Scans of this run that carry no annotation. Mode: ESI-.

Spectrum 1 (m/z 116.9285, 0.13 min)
LARGE (above 40% of base peak): 100.9268 116.9285

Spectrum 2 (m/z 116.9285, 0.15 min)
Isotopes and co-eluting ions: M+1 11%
LARGE (above 40% of base peak): 116.9280

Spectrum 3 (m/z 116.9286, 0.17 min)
MEDIUM (10-40%): 100.9250 | LARGE (above 40% of base peak): 116.9288

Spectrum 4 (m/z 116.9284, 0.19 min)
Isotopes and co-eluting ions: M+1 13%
LARGE (above 40% of base peak): 100.9240 116.9269

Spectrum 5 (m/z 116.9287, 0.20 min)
LARGE (above 40% of base peak): 116.9279

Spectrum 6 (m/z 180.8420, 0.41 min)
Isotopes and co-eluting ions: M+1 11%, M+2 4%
MEDIUM (10-40%): 100.9260 | LARGE (above 40% of base peak): 180.8419

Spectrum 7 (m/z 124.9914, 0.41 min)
LARGE (above 40% of base peak): 124.9915

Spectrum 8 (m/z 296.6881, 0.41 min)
LARGE (above 40% of base peak): 154.9938 223.8093 224.8126

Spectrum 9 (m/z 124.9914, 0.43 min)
LARGE (above 40% of base peak): 124.9905

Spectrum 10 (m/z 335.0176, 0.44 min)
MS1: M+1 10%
LARGE (above 40% of base peak): 180.8385

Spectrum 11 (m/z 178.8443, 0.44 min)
MEDIUM (10-40%): 166.1132 | LARGE (above 40% of base peak): 178.8437

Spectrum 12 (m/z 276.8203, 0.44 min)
LARGE (above 40% of base peak): 138.9706

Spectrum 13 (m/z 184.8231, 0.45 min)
LARGE (above 40% of base peak): 184.8226

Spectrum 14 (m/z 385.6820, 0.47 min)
SMALL (below 10%): 138.8766 170.8455 284.7315 | MEDIUM (10-40%): 180.8284 286.7285 | LARGE (above 40% of base peak): 182.8244 184.8237

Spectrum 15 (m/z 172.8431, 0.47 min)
SMALL (below 10%): 130.8916 | MEDIUM (10-40%): 112.9865 | LARGE (above 40% of base peak): 126.8954 128.8937 170.8448 172.8439

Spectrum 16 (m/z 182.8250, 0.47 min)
LARGE (above 40% of base peak): 182.8250

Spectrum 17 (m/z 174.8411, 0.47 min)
SMALL (below 10%): 126.8939 130.9476 158.8458 158.9468 160.8453 | MEDIUM (10-40%): 112.9853 130.8903 | LARGE (above 40% of base peak): 128.8934 172.8432 174.8408

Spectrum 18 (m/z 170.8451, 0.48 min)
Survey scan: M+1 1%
LARGE (above 40% of base peak): 126.8963 170.8448

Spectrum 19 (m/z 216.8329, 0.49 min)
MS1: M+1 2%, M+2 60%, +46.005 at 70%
SMALL (below 10%): 174.8410 | LARGE (above 40% of base peak): 172.8431

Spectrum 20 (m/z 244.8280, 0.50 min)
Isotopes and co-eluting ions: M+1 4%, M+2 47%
SMALL (below 10%): 125.9999 | LARGE (above 40% of base peak): 172.8430

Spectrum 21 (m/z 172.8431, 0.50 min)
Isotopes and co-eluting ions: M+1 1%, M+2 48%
SMALL (below 10%): 147.0562 | LARGE (above 40% of base peak): 128.8936 172.8430

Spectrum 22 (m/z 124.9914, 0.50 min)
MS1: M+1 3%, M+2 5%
LARGE (above 40% of base peak): 106.9812 124.9915

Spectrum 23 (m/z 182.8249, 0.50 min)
LARGE (above 40% of base peak): 182.8241

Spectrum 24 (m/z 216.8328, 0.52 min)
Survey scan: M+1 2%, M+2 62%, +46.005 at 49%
SMALL (below 10%): 174.8410 | LARGE (above 40% of base peak): 172.8429

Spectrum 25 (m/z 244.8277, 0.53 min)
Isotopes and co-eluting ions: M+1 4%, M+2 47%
LARGE (above 40% of base peak): 172.8426

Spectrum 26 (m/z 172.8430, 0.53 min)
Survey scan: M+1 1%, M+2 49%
SMALL (below 10%): 159.8372 | MEDIUM (10-40%): 128.8953 | LARGE (above 40% of base peak): 172.8430

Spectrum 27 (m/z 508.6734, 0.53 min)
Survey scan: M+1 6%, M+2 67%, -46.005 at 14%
MEDIUM (10-40%): 180.8262 182.8254 225.9132 242.8294 253.0969 | LARGE (above 40% of base peak): 126.9049 244.8280

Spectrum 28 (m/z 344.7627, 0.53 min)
SMALL (below 10%): 124.9910 184.8215 218.8484 222.8184 239.8250 242.8308 | MEDIUM (10-40%): 180.8264 182.8248 218.8316 220.8279 244.8295 246.8268 260.8415 | LARGE (above 40% of base peak): 126.9049 262.8385 264.8359 265.8214 267.8205

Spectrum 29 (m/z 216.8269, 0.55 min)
SMALL (below 10%): 174.8411 | LARGE (above 40% of base peak): 172.8430

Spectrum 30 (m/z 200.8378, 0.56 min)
LARGE (above 40% of base peak): 118.9074 200.8378

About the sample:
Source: Asparagopsis taxiformis
Instrument: Bruker timsTOF
Time: Winter
Sampling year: 2022
Material: gametophyte thalli
Sample: site: Shikmona; month: 12
Study: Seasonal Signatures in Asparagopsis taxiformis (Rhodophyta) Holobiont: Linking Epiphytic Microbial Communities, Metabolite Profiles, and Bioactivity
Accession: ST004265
